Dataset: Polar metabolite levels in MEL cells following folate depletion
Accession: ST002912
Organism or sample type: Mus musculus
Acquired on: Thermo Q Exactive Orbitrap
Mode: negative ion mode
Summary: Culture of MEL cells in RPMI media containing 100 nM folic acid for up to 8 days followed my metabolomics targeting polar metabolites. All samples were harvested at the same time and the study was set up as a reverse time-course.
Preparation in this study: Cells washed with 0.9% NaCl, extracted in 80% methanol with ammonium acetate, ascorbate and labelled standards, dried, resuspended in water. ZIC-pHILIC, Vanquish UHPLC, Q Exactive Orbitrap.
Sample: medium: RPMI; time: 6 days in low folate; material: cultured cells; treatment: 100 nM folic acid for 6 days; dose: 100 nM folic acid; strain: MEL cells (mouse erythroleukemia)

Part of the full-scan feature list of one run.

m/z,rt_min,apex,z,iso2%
229.156,2.21,1.1e5,-,-
149.061,2.21,1.1e5,-,-
213.078,2.21,9.8e4,-,-
487.651,2.21,9.4e4,-,-
261.135,2.21,7.3e4,-,-
259.083,2.21,6.6e4,-,-
173.083,2.21,6.5e4,-,-
306.078,2.21,6.1e4,-,-
181.088,2.21,4.8e4,-,-
226.109,2.21,3.3e4,-,-
132.057,2.24,2.8e5,-,-
202.109,2.24,1.6e5,-,-
145.052,2.24,1.2e5,-,-
189.078,2.24,6.9e4,-,-
135.046,2.24,6.9e4,-,-
243.161,2.24,4.6e4,-,-
203.093,2.24,4.1e4,-,-
460.178,2.24,3.7e4,-,-
120.973,2.26,4.5e4,-,-
261.099,2.26,2.8e4,-,-
834.591,2.29,3.0e4,-,-
737.502,2.29,2.5e4,-,-
182.047,2.31,3.2e4,-,-
244.014,2.31,3.2e4,-,-
93.035,2.34,7.7e4,-,-
201.982,2.34,7.5e4,-,-
146.025,2.34,5.5e4,-,-
193.109,2.34,5.3e4,-,-
125.901,2.34,4.6e4,-,-
849.612,2.34,4.0e4,-,-
91.178,2.34,2.4e4,-,-
874.681,2.36,4.1e4,-,-
197.050,2.36,3.6e4,-,-
279.125,2.36,2.8e4,-,-
232.925,2.41,4.5e5,-,-
194.941,2.41,1.5e5,-,-
154.948,2.41,1.4e5,-,-
199.062,2.41,6.7e4,-,-
215.960,2.41,3.2e4,-,-
778.531,2.41,2.9e4,-,-
